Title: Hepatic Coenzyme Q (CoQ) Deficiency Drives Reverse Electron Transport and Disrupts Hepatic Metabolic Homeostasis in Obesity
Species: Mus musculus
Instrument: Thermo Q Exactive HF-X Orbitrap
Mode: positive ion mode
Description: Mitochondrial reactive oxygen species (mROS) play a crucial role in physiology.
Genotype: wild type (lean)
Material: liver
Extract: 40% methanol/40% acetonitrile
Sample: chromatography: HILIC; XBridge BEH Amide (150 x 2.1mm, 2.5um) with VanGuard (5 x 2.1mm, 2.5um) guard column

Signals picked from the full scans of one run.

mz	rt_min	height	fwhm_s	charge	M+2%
278.908	8.19	1.7e4	16	-	-
353.946	8.22	3.3e4	11	-	-
340.160	8.22	3.3e4	12	-	-
198.037	8.22	2.6e4	9	-	-
432.280	8.24	1.2e5	503	1	-
175.072	8.24	1.1e5	7	-	-
253.999	8.24	8.4e4	11	-	-
441.155	8.24	8.3e4	7	-	-
313.954	8.24	5.0e4	10	-	-
438.999	8.24	2.6e4	6	-	-
157.061	8.24	2.2e4	14	-	-
296.009	8.24	2.1e4	8	-	-
293.103	8.24	1.8e4	59	-	-
253.176	8.24	1.7e4	42	-	-
361.059	8.26	2.0e5	7	-	-
383.041	8.26	1.3e5	6	-	-
268.011	8.26	1.1e5	7	-	-
355.042	8.26	1.1e5	7	-	-
247.982	8.26	9.0e4	10	-	-
289.992	8.26	8.3e4	10	-	-
249.016	8.26	8.0e4	7	-	-
399.006	8.26	5.9e4	7	-	-
169.058	8.26	5.8e4	10	-	-
371.228	8.26	5.0e4	151	-	-
250.111	8.26	4.6e4	4	-	-
405.023	8.26	4.0e4	7	-	-
298.097	8.26	3.8e4	6	-	-
131.034	8.26	3.7e4	6	-	-
148.028	8.26	3.7e4	6	-	-
149.058	8.26	3.6e4	7	-	-
386.124	8.26	3.3e4	13	-	-
375.098	8.26	3.2e4	12	-	-
501.199	8.26	2.4e4	8	-	-
287.974	8.26	1.7e4	7	-	-
259.061	8.26	1.6e4	8	-	-
258.110	8.29	1.6e5	7	-	-
345.231	8.29	1.5e5	548	1	-
359.124	8.29	1.4e5	12	1	-
280.092	8.29	1.3e5	8	-	-
172.072	8.29	1.1e5	6	-	-
377.024	8.29	9.9e4	7	-	-
401.214	8.29	9.3e4	8	-	-
333.060	8.29	9.0e4	6	-	-
257.179	8.29	8.8e4	497	-	-
430.162	8.29	7.0e4	10	-	-
152.032	8.29	6.8e4	6	-	-
246.029	8.29	6.2e4	7	-	-
320.170	8.29	6.0e4	6	-	-
281.048	8.29	5.7e4	12	-	-
207.989	8.29	5.1e4	7	-	-
204.018	8.29	4.0e4	7	-	-
476.307	8.29	3.9e4	92	-	-
245.107	8.29	3.9e4	11	-	-
268.995	8.29	3.6e4	6	-	-
296.066	8.29	3.0e4	8	-	-
226.000	8.29	3.0e4	7	-	-
263.038	8.29	2.7e4	10	-	-
329.985	8.29	2.5e4	10	-	-
162.969	8.29	1.9e4	47	-	-
446.136	8.29	1.8e4	6	-	-
229.118	8.29	1.8e4	7	-	-
196.154	8.29	1.7e4	42	-	-
457.161	8.29	1.7e4	7	-	-
176.067	8.31	1.7e5	6	-	-
666.132	8.31	8.4e4	7	-	-
356.080	8.31	6.9e4	7	-	-
328.205	8.31	6.4e4	109	-	-
365.105	8.31	5.7e4	12	-	-
364.128	8.31	5.7e4	6	-	-
180.102	8.31	2.4e4	217	-	-
215.103	8.31	2.4e4	6	-	-
302.206	8.31	2.3e4	21	-	-
395.195	8.31	2.1e4	6	-	-
106.958	8.31	1.9e4	72	-	-
196.145	8.31	1.9e4	58	-	-
255.182	8.31	1.9e4	10	-	-
347.102	8.31	1.8e4	6	-	-
284.207	8.31	1.7e4	17	-	-
330.098	8.31	1.6e4	18	-	-
334.098	8.33	1.1e5	7	-	-
161.092	8.33	9.4e4	7	-	-
328.082	8.33	4.9e4	6	-	-
350.063	8.33	4.2e4	6	-	-
210.089	8.38	1.3e5	7	-	-
376.197	8.38	3.0e4	6	-	-
251.056	8.38	1.5e4	48	-	-
178.993	8.40	1.2e5	7	-	-
200.975	8.40	8.3e4	7	-	-
176.023	8.40	4.0e4	66	-	-
240.967	8.40	3.6e4	7	-	-
254.979	8.40	3.5e4	6	-	-
214.002	8.40	3.3e4	7	-	-
276.961	8.40	3.3e4	6	-	-
306.939	8.40	2.4e4	6	-	-
168.150	8.40	1.7e4	140	-	-
233.113	8.42	5.6e4	7	-	-
378.960	8.42	1.7e4	28	-	-
205.053	8.45	5.1e4	6	-	-
274.910	8.45	4.9e4	31	-	-
255.981	8.45	2.9e4	46	-	-
350.896	8.45	2.7e4	30	-	-
144.063	8.45	2.4e4	27	-	-
256.965	8.45	2.2e4	48	-	-
374.858	8.45	2.1e4	23	-	-
226.988	8.45	2.1e4	31	-	-
180.150	8.45	1.8e4	110	-	-
416.868	8.45	1.5e4	27	-	-
138.968	8.47	1.5e5	65	1	-
204.940	8.47	1.2e5	36	-	-
162.929	8.47	8.0e4	34	-	-
144.928	8.47	5.6e4	34	-	-
179.064	8.47	3.5e4	487	-	-
278.908	8.47	2.4e4	32	-	-
318.900	8.47	2.3e4	30	-	-
175.985	8.47	2.1e4	69	-	-
156.979	8.47	2.1e4	61	-	-
250.949	8.47	1.9e4	26	-	-
171.960	8.47	1.8e4	55	-	-
212.936	8.47	1.5e4	28	-	-
198.989	8.49	1.2e5	41	-	-
168.946	8.49	8.8e4	34	-	-
222.005	8.49	8.7e4	63	-	-
268.893	8.49	6.8e4	31	-	-
310.904	8.49	6.0e4	32	-	-
320.170	8.49	4.1e4	6	-	-
162.006	8.49	2.5e4	69	-	-
308.886	8.49	1.9e4	30	-	-
102.969	8.49	1.8e4	56	-	-
178.960	8.49	1.5e4	30	-	-
179.995	8.52	3.9e4	72	-	-
344.985	8.52	3.7e4	32	-	-
157.084	8.52	2.1e4	63	-	-
144.066	8.54	1.2e5	7	-	-
219.098	8.54	7.5e4	6	-	-
129.052	8.54	5.2e4	32	-	-
116.071	8.54	3.6e4	7	-	-
206.040	8.54	3.3e4	6	-	-
241.050	8.54	3.0e4	49	-	-
98.061	8.54	2.2e4	6	-	-
158.165	8.54	2.0e4	70	-	-
90.056	8.54	1.8e4	14	-	-
96.958	8.57	6.5e4	42	-	-
185.021	8.57	5.5e4	75	-	-
239.983	8.57	4.2e4	13	-	-
233.966	8.57	3.1e4	13	-	-
181.982	8.57	2.4e4	55	-	-
184.046	8.57	2.3e4	48	-	-
137.984	8.57	2.3e4	38	-	-
265.887	8.57	2.2e4	38	-	-
183.025	8.57	2.0e4	46	-	-
140.032	8.57	1.8e4	46	-	-
249.986	8.59	1.4e5	11	-	-
177.007	8.59	1.3e5	51	-	-
178.009	8.59	1.2e5	11	-	-
116.035	8.59	9.5e4	11	-	-
199.991	8.59	8.9e4	11	-	-
88.040	8.59	7.5e4	10	-	-
275.977	8.59	4.4e4	11	-	-
213.018	8.59	4.4e4	11	-	-
253.995	8.59	4.3e4	11	-	-
251.981	8.59	4.2e4	11	-	-
187.001	8.59	3.9e4	10	-	-
145.015	8.59	3.1e4	17	-	-
299.938	8.59	2.6e4	7	-	-
232.013	8.59	2.5e4	8	-	-
339.931	8.59	2.5e4	11	-	-
235.000	8.59	2.2e4	11	-	-
293.949	8.59	2.1e4	7	-	-
193.131	8.59	2.1e4	87	-	-
351.099	8.59	1.9e4	31	-	-
99.979	8.59	1.8e4	64	-	-
196.181	8.59	1.7e4	126	-	-
147.013	8.59	1.5e4	47	-	-
280.926	8.59	1.5e4	32	-	-
306.160	8.61	4.6e4	27	-	-
230.991	8.61	3.9e4	10	-	-
271.968	8.61	3.1e4	11	-	-
305.955	8.61	2.8e4	11	-	-
231.084	8.61	2.3e4	75	-	-
181.974	8.61	1.8e4	56	-	-
273.963	8.61	1.7e4	5	-	-
179.035	8.61	1.6e4	24	-	-
176.983	8.63	2.4e4	71	-	-
139.988	8.63	2.2e4	40	-	-
263.985	8.63	2.0e4	38	-	-
250.892	8.63	1.7e4	30	-	-
257.960	8.63	1.5e4	15	-	-
142.035	8.66	5.8e4	67	-	-
297.991	8.66	3.3e4	48	-	-
296.957	8.66	3.1e4	36	-	-
146.948	8.66	1.8e4	76	-	-
158.997	8.68	1.2e5	52	-	-
202.922	8.68	1.2e5	34	-	-
210.899	8.68	1.0e5	83	-	-
147.978	8.68	4.0e4	46	-	-
133.134	8.68	2.6e4	174	-	-
213.970	8.68	2.5e4	43	-	-
334.865	8.68	2.2e4	28	-	-
267.885	8.68	2.2e4	21	-	-
167.049	8.68	2.2e4	59	-	-
